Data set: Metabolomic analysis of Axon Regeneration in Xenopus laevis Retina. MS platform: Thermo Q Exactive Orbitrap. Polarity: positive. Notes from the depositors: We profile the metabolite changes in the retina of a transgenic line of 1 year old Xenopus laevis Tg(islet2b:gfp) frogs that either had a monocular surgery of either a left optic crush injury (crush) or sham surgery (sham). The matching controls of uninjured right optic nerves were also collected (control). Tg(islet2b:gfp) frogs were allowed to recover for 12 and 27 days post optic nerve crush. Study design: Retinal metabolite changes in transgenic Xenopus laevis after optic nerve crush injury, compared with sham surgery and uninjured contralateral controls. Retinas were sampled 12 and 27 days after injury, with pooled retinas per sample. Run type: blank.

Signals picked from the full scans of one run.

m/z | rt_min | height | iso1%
280.087 | 12.85 | 5.3e4 | -
289.141 | 12.85 | 5.2e4 | 13
265.084 | 12.85 | 3.5e4 | -
256.175 | 12.85 | 3.5e4 | -
144.982 | 12.91 | 4.0e5 | -
113.108 | 12.91 | 3.4e5 | 7
313.198 | 12.91 | 3.0e5 | 17
285.334 | 12.91 | 2.8e5 | -
215.125 | 12.91 | 2.7e5 | -
337.146 | 12.91 | 2.7e5 | 22
331.209 | 12.91 | 2.4e5 | 17
217.104 | 12.91 | 1.8e5 | -
296.243 | 12.91 | 1.5e5 | 15
308.243 | 12.91 | 1.4e5 | 16
127.123 | 12.91 | 1.4e5 | -
251.185 | 12.91 | 1.3e5 | 14
125.107 | 12.91 | 1.2e5 | -
268.211 | 12.91 | 1.1e5 | 12
261.131 | 12.91 | 1.1e5 | 11
196.206 | 12.91 | 1.0e5 | 14
305.157 | 12.91 | 1.0e5 | 14
354.148 | 12.91 | 8.9e4 | -
271.151 | 12.91 | 8.4e4 | 12
387.087 | 12.91 | 8.4e4 | 22
336.274 | 12.91 | 7.8e4 | -
182.190 | 12.91 | 7.4e4 | 15
341.266 | 12.91 | 7.1e4 | -
301.075 | 12.91 | 6.9e4 | 23
255.156 | 12.91 | 6.6e4 | -
349.183 | 12.91 | 6.1e4 | -
240.180 | 12.91 | 5.2e4 | -
360.362 | 12.91 | 5.1e4 | -
222.170 | 12.91 | 4.7e4 | -
226.951 | 12.91 | 4.6e4 | -
391.193 | 12.91 | 4.5e4 | 27
327.250 | 12.91 | 4.5e4 | 16
350.166 | 12.91 | 4.5e4 | 23
355.281 | 12.91 | 4.4e4 | -
300.201 | 12.91 | 4.3e4 | -
305.303 | 12.91 | 4.2e4 | -
